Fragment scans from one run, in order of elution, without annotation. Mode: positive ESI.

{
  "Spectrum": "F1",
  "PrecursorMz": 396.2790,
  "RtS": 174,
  "mass": [108.0786,120.0838,121.0918,122.0991,129.0734,134.0990,136.0666,136.1168,137.0664,142.0506,148.0657,148.1163,149.1253,159.1109,174.1328,176.1128,192.1441,193.1488,211.1250,241.1741,283.1844,334.2768],
  "intensity": [72,81,312,239,54,143,350,56,92,117,253,64,130,99,133,114,999,129,62,99,63,84]
}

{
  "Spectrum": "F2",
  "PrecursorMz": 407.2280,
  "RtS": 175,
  "mass": [120.0864,134.1086,145.0982,148.1148,154.1249,156.0980,167.0876,168.0945,173.0987,178.1286,180.9937,192.1378,198.0613,220.1303,232.0974,250.9912,257.1326,259.1519,267.8554,287.8547,328.0651,407.2329],
  "intensity": [241,178,232,178,320,164,220,284,257,338,229,184,296,184,199,205,163,999,163,187,281,363]
}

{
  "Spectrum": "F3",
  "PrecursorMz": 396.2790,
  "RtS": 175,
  "mass": [91.0588,120.0831,121.0888,122.1011,134.1001,136.0663,142.0498,148.0654,149.1228,150.1297,174.1285,176.1105,178.1278,192.1429,193.1489,211.1256,225.1500,239.1580,240.1303,241.1776,283.1913,284.1971],
  "intensity": [125,185,262,270,207,524,236,147,166,94,141,169,169,999,141,105,129,201,101,235,183,97]
}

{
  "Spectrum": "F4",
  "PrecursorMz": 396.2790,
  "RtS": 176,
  "mass": [121.0900,132.0833,134.1022,136.0654,136.1156,142.0527,145.1040,148.0704,150.1310,174.0947,176.1124,192.1449,212.1319,213.1447,220.1384,225.1492,239.1562,240.1646,241.1774,267.1610,283.1909,284.1911],
  "intensity": [486,412,745,472,479,983,357,683,420,435,999,956,566,362,747,598,675,478,385,383,572,724]
}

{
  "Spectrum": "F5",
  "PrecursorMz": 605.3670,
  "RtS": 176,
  "mass": [204.1030,290.1813,380.2560,382.2422,383.2456,424.2532,513.3054,587.3589,605.3705],
  "intensity": [59,79,62,999,223,93,56,48,336]
}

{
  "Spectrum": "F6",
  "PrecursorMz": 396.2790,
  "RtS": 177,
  "mass": [86.0974,120.0830,121.0922,135.1119,142.0540,146.0981,152.0663,164.1095,174.1360,176.1101,190.1310,192.1410,212.1359,220.1342,225.1470,239.1650,240.1351,240.1680,241.1666,241.1823,283.1869,284.1918],
  "intensity": [408,490,543,645,773,410,519,456,624,440,547,597,722,578,589,999,572,519,593,580,639,642]
}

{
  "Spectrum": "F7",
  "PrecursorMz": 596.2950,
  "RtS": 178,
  "mass": [212.0583,241.0888,407.2272,408.2312],
  "intensity": [193,54,999,247]
}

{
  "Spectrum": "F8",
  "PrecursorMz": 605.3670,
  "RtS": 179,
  "mass": [204.1058,290.1772,380.2638,382.2422,383.2455,424.2571,587.3549,605.3661],
  "intensity": [81,113,62,999,169,102,105,346]
}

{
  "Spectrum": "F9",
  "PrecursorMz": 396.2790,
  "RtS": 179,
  "mass": [67.0514,86.1009,91.0581,108.0823,119.0818,121.0900,124.0394,132.0861,134.0989,142.0523,146.1034,149.1262,167.0688,176.1093,178.1267,190.1272,192.1423,283.1809,293.1741,304.1489,311.1866,396.2762],
  "intensity": [273,558,568,209,242,219,229,237,250,999,268,230,250,219,316,206,290,247,245,217,224,247]
}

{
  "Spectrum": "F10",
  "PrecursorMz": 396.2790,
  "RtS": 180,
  "mass": [74.0651,93.0732,95.0879,134.0994,136.0714,141.0267,142.0522,146.1019,147.1063,148.1208,168.0852,169.1547,174.1312,186.1349,192.1442,223.1631,240.1286,265.1759,284.1938,296.1000,297.2143,334.2919],
  "intensity": [116,151,122,123,184,172,999,117,162,141,117,117,128,124,185,112,124,162,216,114,135,140]
}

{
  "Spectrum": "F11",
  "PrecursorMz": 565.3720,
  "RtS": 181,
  "mass": [70.0685,91.0579,105.0730,119.0885,122.0647,129.0722,131.0879,136.1162,143.0903,145.1050,155.0896,157.1060,159.1205,160.0808,169.1062,182.1225,183.1231,211.1161,211.1537,225.1691,235.1536,253.1649],
  "intensity": [333,297,365,260,215,234,246,658,366,347,366,458,232,221,278,999,440,297,276,412,247,439]
}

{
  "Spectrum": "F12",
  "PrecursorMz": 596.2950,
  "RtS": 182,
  "mass": [212.0585,241.0885,407.2271,408.2311],
  "intensity": [195,53,999,229]
}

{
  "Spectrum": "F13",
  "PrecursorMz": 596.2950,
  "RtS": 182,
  "mass": [212.0587,217.1271,241.0927,407.2275,408.2305],
  "intensity": [186,46,67,999,188]
}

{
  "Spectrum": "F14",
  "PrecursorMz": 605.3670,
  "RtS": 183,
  "mass": [204.1054,290.1781,380.2603,382.2412,383.2448,424.2507,587.3525,605.3655],
  "intensity": [58,112,43,999,209,65,44,363]
}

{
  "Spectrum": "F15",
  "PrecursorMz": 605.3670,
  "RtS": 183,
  "mass": [204.1053,290.1773,380.2620,382.2425,383.2471,424.2548,587.3554,605.3671],
  "intensity": [71,78,87,999,182,92,86,219]
}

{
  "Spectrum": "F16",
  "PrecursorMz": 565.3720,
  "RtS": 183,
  "mass": [70.0682,91.0569,105.0741,108.0835,119.0887,131.0910,133.1075,136.1167,142.0811,143.0907,155.0882,157.1056,159.1213,164.1116,169.1050,182.1220,183.1222,185.1326,211.1540,225.1693,235.1528,253.1619],
  "intensity": [198,175,211,214,332,229,182,396,173,236,238,298,190,190,310,999,549,206,251,348,209,383]
}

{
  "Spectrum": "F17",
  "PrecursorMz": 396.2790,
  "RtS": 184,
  "mass": [117.0734,121.9809,128.0373,130.0708,136.0754,141.0763,142.0524,146.0987,166.0773,167.0664,168.0978,176.1243,184.0772,192.1444,193.1510,224.1392,276.1685,296.1854,318.8864,334.2568,334.2848,396.2838],
  "intensity": [87,84,148,93,115,84,999,105,90,116,81,106,95,413,99,106,105,157,103,87,84,320]
}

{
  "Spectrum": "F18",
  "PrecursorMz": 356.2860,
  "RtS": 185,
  "mass": [56.0535,69.0739,74.0632,79.0573,81.0732,83.0892,84.0478,91.0583,93.0739,95.0894,97.1053,102.0583,106.0536,107.0887,109.1043,120.0693,121.1037,135.1197,292.2700],
  "intensity": [41,51,837,199,147,110,178,61,148,252,56,999,55,83,64,915,140,43,41]
}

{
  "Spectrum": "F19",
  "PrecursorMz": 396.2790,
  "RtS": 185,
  "mass": [81.0722,84.0491,95.0900,103.0601,108.0849,120.0852,121.0948,124.0398,142.0518,148.1147,157.0696,190.1237,192.1396,201.0416,204.1430,223.1530,241.1597,282.8746,334.2805,337.1810,378.2770,396.2790],
  "intensity": [68,87,92,76,86,73,92,92,999,79,95,136,205,74,92,113,78,108,119,72,107,86]
}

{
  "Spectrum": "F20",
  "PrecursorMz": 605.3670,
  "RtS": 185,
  "mass": [140.1163,204.1032,290.1794,381.2279,382.2436,383.2405,424.2554,605.3690],
  "intensity": [77,146,157,56,999,164,128,301]
}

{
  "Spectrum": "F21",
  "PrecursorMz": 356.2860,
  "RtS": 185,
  "mass": [56.0531,67.0582,69.0728,74.0633,75.0685,77.0430,79.0586,81.0728,83.0889,84.0483,91.0567,93.0730,95.0888,102.0583,106.0521,107.0884,120.0693,121.0695,121.1036,135.1208],
  "intensity": [54,74,66,999,49,52,120,208,106,177,52,132,220,882,44,90,768,61,121,78]
}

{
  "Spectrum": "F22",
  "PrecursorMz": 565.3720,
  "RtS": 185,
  "mass": [70.0696,105.0727,119.0888,136.1150,143.0889,145.1042,147.1177,160.0781,162.0959,169.1041,181.1077,182.1224,183.1233,188.1121,195.1251,196.1275,209.1371,211.1500,225.1686,253.1677,260.1333,267.1478],
  "intensity": [491,494,402,819,487,767,349,630,531,504,445,999,431,498,379,464,382,572,419,620,404,378]
}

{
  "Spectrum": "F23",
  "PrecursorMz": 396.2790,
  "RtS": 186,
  "mass": [116.0539,122.0971,129.0739,130.0601,142.0514,159.1152,160.0814,179.0878,181.1360,192.1460,196.1187,204.1417,207.1268,264.1628,265.1689,293.1745,296.1663,317.3219,334.2698,378.2660,379.2746,394.0510],
  "intensity": [238,157,128,213,999,144,177,150,195,162,139,254,130,184,168,166,164,242,649,171,173,263]
}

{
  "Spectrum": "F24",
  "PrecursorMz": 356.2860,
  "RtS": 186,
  "mass": [74.0635,77.0432,79.0567,81.0734,83.0886,84.0474,91.0562,93.0724,95.0895,97.1045,102.0588,103.0586,106.0514,107.0888,120.0695,121.1035,135.1211],
  "intensity": [867,51,187,213,70,155,101,199,142,46,999,63,41,142,926,63,48]
}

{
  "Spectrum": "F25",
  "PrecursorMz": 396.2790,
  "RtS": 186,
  "mass": [91.0619,97.0688,105.0728,124.0437,124.0806,134.1001,136.1178,140.0159,142.0366,142.0506,142.0972,156.0928,161.1038,174.1365,178.1291,205.1227,265.1815,278.8671,295.2306,325.1959,334.2726,396.2760],
  "intensity": [223,176,149,255,196,305,286,165,163,999,178,189,219,264,160,160,176,158,151,165,293,419]
}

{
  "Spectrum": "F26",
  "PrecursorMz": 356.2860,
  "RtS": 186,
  "mass": [67.0569,69.0727,74.0634,77.0416,79.0580,81.0720,82.0765,83.0907,84.0487,91.0603,93.0711,95.0894,102.0584,103.0627,105.0733,107.0909,109.1020,120.0692,121.1080,122.1023,134.1020,135.1222],
  "intensity": [74,58,945,68,133,150,46,94,220,110,96,303,999,98,54,78,102,942,67,48,47,74]
}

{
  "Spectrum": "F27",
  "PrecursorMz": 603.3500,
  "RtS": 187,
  "mass": [121.0716,154.0798,164.1107,182.1149,204.1058,205.1008,230.0921,266.1586,288.1631,290.1760,330.1725,380.2281,381.2325,382.2451,383.2397,391.0717,424.2495,513.3033,559.3655,585.3314,587.3585,603.3540],
  "intensity": [77,60,71,85,116,88,78,61,191,127,89,999,205,498,78,102,78,61,59,81,94,174]
}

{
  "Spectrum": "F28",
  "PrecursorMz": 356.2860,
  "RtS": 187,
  "mass": [67.0598,69.0744,74.0629,77.0403,79.0573,81.0731,83.0895,84.0479,88.0272,91.0562,93.0721,95.0880,102.0591,107.0884,108.0881,109.1037,120.0689,121.1029,128.0562,162.0940,227.8919,264.1577],
  "intensity": [62,88,829,62,190,241,100,200,67,125,114,386,999,122,63,90,546,137,120,62,57,81]
}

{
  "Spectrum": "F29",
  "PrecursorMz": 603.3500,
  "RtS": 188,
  "mass": [91.0645,140.1104,169.0901,186.0897,204.1051,244.0971,268.1755,288.1595,289.1645,290.1779,378.2432,380.2291,381.2333,382.2431,421.2568,424.2568,513.2975,585.3140,585.3509,586.3370,587.3400,603.3539],
  "intensity": [72,165,80,101,227,84,77,97,83,216,109,999,248,970,94,327,141,75,125,85,85,450]
}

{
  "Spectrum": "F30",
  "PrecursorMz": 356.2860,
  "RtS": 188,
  "mass": [74.0632,79.0581,81.0715,83.0883,84.0479,91.0580,93.0732,95.0893,96.0956,102.0587,105.0741,107.0872,109.1053,120.0691,122.1021,135.1220,136.0617,143.0907,159.1187,192.1459,278.8682,338.2693],
  "intensity": [999,135,184,249,210,95,232,327,111,929,115,151,186,822,79,126,83,114,117,113,88,104]
}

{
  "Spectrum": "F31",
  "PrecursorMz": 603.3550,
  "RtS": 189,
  "mass": [105.0707,136.0663,145.1047,164.1126,180.0678,204.1021,283.1479,288.1658,290.1776,378.2500,380.2276,380.2646,381.2291,382.2407,383.2455,404.1928,424.2560,490.3449,495.2868,541.3438,585.3405,603.3471],
  "intensity": [59,73,48,49,53,437,55,82,270,59,748,73,122,999,95,59,177,81,72,65,156,416]
}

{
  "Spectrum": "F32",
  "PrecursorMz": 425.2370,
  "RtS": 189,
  "mass": [93.0711,95.0896,166.9809,186.1362,205.9897,207.0018,220.0078,234.0301,248.0355,262.0481,264.9903,265.9894,277.9894,287.0719,297.1253,321.0612,322.0603,330.1183,362.0922,363.0998,408.0892,425.2383],
  "intensity": [175,262,103,112,133,183,175,115,179,181,260,106,205,240,116,999,336,287,214,116,244,274]
}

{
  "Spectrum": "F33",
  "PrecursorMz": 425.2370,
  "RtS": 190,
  "mass": [93.0733,95.0882,183.9318,205.9900,206.9942,220.0079,225.9743,226.9792,238.9804,248.0335,262.0506,264.9923,266.9728,277.9957,287.0711,304.1018,321.0617,322.0674,323.0558,330.1167,362.0901,408.1010],
  "intensity": [61,198,84,108,115,103,110,85,68,97,75,218,89,142,195,126,999,65,74,172,189,69]
}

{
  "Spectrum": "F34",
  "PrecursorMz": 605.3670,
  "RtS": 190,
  "mass": [86.1004,120.0848,137.1161,143.0894,152.0783,158.0573,173.1236,186.0941,204.1039,220.1496,290.1808,291.1865,333.1791,380.2525,380.2778,381.2187,382.2420,383.2469,424.2488,425.2704,513.3015,605.3660],
  "intensity": [62,67,51,83,61,48,57,54,176,51,173,81,50,46,105,69,999,178,261,54,54,240]
}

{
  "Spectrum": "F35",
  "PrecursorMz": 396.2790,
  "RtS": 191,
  "mass": [105.0754,122.1007,124.0411,135.0450,141.0755,142.0520,144.0842,152.0159,192.1440,206.1295,212.0352,250.1561,265.1743,267.1489,279.1850,306.7696,334.2903,355.2440,378.2668,379.2481,380.2435,396.2744],
  "intensity": [131,82,91,117,88,999,112,71,120,83,137,78,185,80,98,90,123,93,144,111,217,330]
}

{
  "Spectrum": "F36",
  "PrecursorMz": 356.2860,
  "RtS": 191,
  "mass": [67.0581,74.0634,75.0657,77.0419,79.0585,81.0730,83.0890,84.0481,91.0586,93.0727,95.0902,97.1060,102.0582,103.0629,107.0890,120.0693,121.1027,135.1191,292.2719],
  "intensity": [45,939,62,69,78,168,80,127,71,146,131,49,999,51,82,889,75,49,44]
}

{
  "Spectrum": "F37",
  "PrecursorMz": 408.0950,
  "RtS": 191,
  "mass": [70.0662,80.9714,95.0881,166.9785,171.1081,205.9923,206.9998,212.8714,220.0095,224.9622,226.9798,239.9869,252.9982,264.9827,277.9975,287.0722,293.1699,304.0964,321.0608,322.0604,330.1110,362.0937],
  "intensity": [274,324,999,252,240,319,381,341,819,326,297,267,727,378,289,729,341,458,448,376,361,292]
}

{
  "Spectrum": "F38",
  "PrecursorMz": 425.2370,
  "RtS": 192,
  "mass": [95.0885,205.9902,220.0073,224.9651,225.9743,226.9842,234.0192,238.9774,259.1003,264.9911,265.9939,277.9930,287.0737,304.0999,321.0620,322.0635,323.0635,330.1147,362.0887,363.0947,408.0982,425.2369],
  "intensity": [245,109,188,67,80,69,58,79,181,245,57,78,184,111,999,133,76,124,220,65,73,235]
}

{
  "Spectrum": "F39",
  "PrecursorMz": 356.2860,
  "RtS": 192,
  "mass": [67.0580,69.0742,74.0634,77.0412,79.0568,81.0737,83.0885,84.0472,91.0582,93.0727,95.0898,102.0587,103.0623,107.0888,120.0695,121.1053,135.1210],
  "intensity": [54,52,999,59,63,165,76,148,61,194,211,965,41,84,872,101,52]
}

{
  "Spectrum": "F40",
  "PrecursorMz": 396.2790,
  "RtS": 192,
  "mass": [121.0903,124.0423,134.0945,142.0515,149.1206,160.1145,178.1219,185.1151,190.0902,190.1265,192.1372,263.1650,265.1725,270.1739,293.1774,308.1920,321.2073,334.2812,335.2845,336.2298,379.2423,381.2596],
  "intensity": [85,262,82,999,74,64,73,94,86,81,109,82,137,78,75,128,117,129,67,112,110,101]
}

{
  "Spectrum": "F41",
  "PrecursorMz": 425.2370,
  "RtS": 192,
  "mass": [95.0891,205.9923,207.0014,220.0033,223.9594,224.9651,225.9716,226.9798,238.9784,248.0347,259.1019,264.9883,277.9953,287.0715,304.1002,321.0622,322.0607,323.0616,330.1167,362.0924,408.0942,425.2379],
  "intensity": [313,169,140,154,58,146,120,103,62,89,307,214,91,232,121,999,156,120,158,282,134,351]
}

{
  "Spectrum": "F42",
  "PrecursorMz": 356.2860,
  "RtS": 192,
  "mass": [67.0587,74.0632,75.0639,77.0426,79.0574,81.0737,83.0889,84.0482,91.0566,93.0728,95.0898,97.1039,102.0587,103.0628,107.0900,120.0691,121.1053],
  "intensity": [40,999,42,61,119,150,43,106,68,203,178,53,988,43,83,877,119]
}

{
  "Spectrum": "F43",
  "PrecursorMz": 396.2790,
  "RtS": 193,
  "mass": [91.0580,95.0564,120.0885,121.0895,129.0716,142.0511,147.1122,161.1005,174.1020,174.1329,182.1019,191.1256,192.1427,195.1036,249.1479,263.1555,293.1680,302.1622,322.2236,334.2778,335.2764,378.2777],
  "intensity": [142,153,159,215,253,999,128,184,159,184,119,111,543,130,133,186,135,120,130,273,162,186]
}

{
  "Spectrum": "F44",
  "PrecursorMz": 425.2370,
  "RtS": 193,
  "mass": [95.0901,205.0873,205.9911,220.0049,223.9571,224.9686,225.9736,226.9832,259.1015,259.1363,264.9910,279.0153,287.0767,304.1013,313.1808,321.0625,322.0593,323.0604,330.1137,362.0857,364.0919,425.2388],
  "intensity": [282,69,178,149,68,107,118,89,451,85,322,64,188,96,68,999,129,103,166,229,66,648]
}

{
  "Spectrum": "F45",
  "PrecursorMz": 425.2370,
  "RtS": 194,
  "mass": [205.0918,205.9907,220.0092,224.9636,225.9731,234.0206,238.9824,248.0369,259.1004,264.9881,265.9892,279.0117,287.0738,304.0985,313.1825,321.0613,322.0640,323.0564,330.1141,362.0858,363.0963,425.2371],
  "intensity": [76,84,121,95,98,86,95,86,635,319,73,87,292,108,79,999,173,108,126,186,90,759]
}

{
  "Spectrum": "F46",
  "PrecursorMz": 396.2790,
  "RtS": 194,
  "mass": [91.9556,121.0913,122.1009,131.0717,134.1064,141.0747,142.0520,147.0798,149.1230,150.1304,192.1411,229.1151,239.1603,266.1775,291.1540,293.1725,318.1974,321.2099,337.2306,379.2542,380.2314,396.2780],
  "intensity": [156,627,194,137,446,158,655,142,190,137,999,160,137,306,167,188,192,165,190,243,137,152]
}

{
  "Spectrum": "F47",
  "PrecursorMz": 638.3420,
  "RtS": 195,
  "mass": [141.0207,154.0872,254.1066,299.2619,363.1986,407.2271,408.2310],
  "intensity": [60,45,582,53,88,999,216]
}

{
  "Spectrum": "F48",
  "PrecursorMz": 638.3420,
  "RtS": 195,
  "mass": [141.0198,154.0861,254.1066,255.1101,363.2021,407.2265,408.2307],
  "intensity": [86,48,555,57,82,999,256]
}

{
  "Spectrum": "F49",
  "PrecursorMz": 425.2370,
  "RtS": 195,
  "mass": [205.9807,207.0018,220.0060,223.9591,224.9638,225.9763,226.9801,248.0357,250.9781,259.0978,260.1040,264.9938,277.9922,287.0724,304.0947,321.0600,322.0641,330.1134,362.0885,363.0896,408.0940,425.2368],
  "intensity": [64,87,101,84,138,120,103,92,62,286,63,309,114,229,180,999,87,149,295,78,114,319]
}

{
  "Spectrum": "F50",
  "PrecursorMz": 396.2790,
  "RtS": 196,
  "mass": [91.0590,93.0698,95.0902,121.0942,122.1013,129.0764,134.1008,149.1257,173.1117,174.1298,176.1110,190.1303,192.1464,224.1070,225.1653,249.1464,251.1558,278.1457,280.1928,321.2053,336.2285,379.2504],
  "intensity": [115,114,150,455,183,121,232,296,121,142,168,202,999,219,127,123,159,173,154,424,190,238]
}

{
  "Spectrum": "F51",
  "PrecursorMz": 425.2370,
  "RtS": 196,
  "mass": [95.0895,193.9923,205.9902,207.0014,220.0070,224.9654,225.9741,238.9857,248.0381,259.1019,259.1357,264.9940,277.9957,279.0127,287.0730,304.0995,321.0621,322.0711,323.0553,330.1209,362.0892,425.2374],
  "intensity": [242,67,66,87,190,118,102,78,123,174,69,309,130,87,161,173,999,106,117,228,208,138]
}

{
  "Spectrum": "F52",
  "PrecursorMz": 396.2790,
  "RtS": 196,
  "mass": [91.0554,105.0767,120.0515,121.0939,122.1006,134.0994,142.0518,159.1035,174.1293,192.1408,205.1337,223.1642,239.1529,249.1351,263.1523,265.1781,293.1701,303.1841,321.2069,336.2290,337.2368,379.2433],
  "intensity": [264,180,178,274,206,244,219,237,501,999,233,187,233,467,204,165,189,176,375,177,294,329]
}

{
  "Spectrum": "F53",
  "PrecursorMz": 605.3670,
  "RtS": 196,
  "mass": [204.1057,290.1801,380.2618,382.2441,383.2457,424.2511,513.3020,587.3579,605.3684],
  "intensity": [105,165,101,999,201,57,57,62,250]
}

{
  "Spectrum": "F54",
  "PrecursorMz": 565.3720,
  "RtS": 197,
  "mass": [70.0677,91.0568,105.0730,119.0900,131.0866,136.1159,143.0892,145.1048,155.0906,157.1036,162.0946,164.1122,169.1048,174.0971,182.1220,183.1218,211.1533,212.1114,225.1697,234.1151,235.1510,253.1627],
  "intensity": [432,193,440,262,289,512,216,340,247,272,221,242,483,255,999,519,207,184,320,218,203,449]
}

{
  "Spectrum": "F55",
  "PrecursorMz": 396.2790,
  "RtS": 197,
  "mass": [107.0729,117.0728,120.0877,135.1060,142.0499,146.0996,149.1240,150.1239,159.1054,174.1278,181.1050,190.1252,192.1427,263.1615,265.1720,278.1844,279.1903,321.2029,337.2362,355.2415,379.2491,396.2836],
  "intensity": [230,191,386,293,245,220,379,204,232,254,159,359,999,444,402,254,241,278,355,282,222,284]
}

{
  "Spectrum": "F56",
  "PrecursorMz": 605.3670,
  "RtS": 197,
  "mass": [204.1039,290.1730,380.2571,382.2428,383.2450,424.2524,513.3021,587.3516,605.3693],
  "intensity": [76,154,60,999,151,46,75,99,225]
}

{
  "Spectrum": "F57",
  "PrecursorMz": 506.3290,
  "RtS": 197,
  "mass": [137.0728,138.0757,248.1067,266.1173,290.1179,308.1284,364.2538,392.2456,506.3300],
  "intensity": [460,23,19,29,52,149,42,53,999]
}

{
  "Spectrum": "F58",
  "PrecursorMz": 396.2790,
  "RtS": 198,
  "mass": [91.0561,105.0707,120.0836,128.0355,130.0531,136.0794,137.0937,142.0534,149.1262,172.1090,175.1073,192.1431,223.1301,249.1530,257.1921,263.1638,265.1730,278.1587,301.1667,321.1960,322.2097,396.2742],
  "intensity": [208,127,250,153,142,151,156,999,206,153,155,753,184,156,135,270,272,176,142,218,172,143]
}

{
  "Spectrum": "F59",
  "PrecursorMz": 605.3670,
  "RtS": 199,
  "mass": [136.1115,185.0931,204.1039,290.1787,379.2480,380.2581,381.2947,382.2440,383.2459,398.1059,424.2546,425.2459,439.2141,441.2859,447.3239,562.4376,587.3284,587.3560,588.3677,605.3687],
  "intensity": [47,46,177,128,40,73,47,999,254,46,105,49,46,79,41,44,56,152,50,364]
}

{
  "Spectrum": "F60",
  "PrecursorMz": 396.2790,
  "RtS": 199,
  "mass": [91.0559,107.0896,121.0924,124.0403,131.0882,142.0519,143.0531,148.0661,190.1281,192.1454,194.1147,238.1520,249.1388,263.1610,265.1800,267.9805,295.2305,321.1981,334.2760,378.2740,379.2397,396.2802],
  "intensity": [53,88,50,159,60,999,113,53,81,148,48,48,67,80,106,53,108,126,118,73,68,283]
}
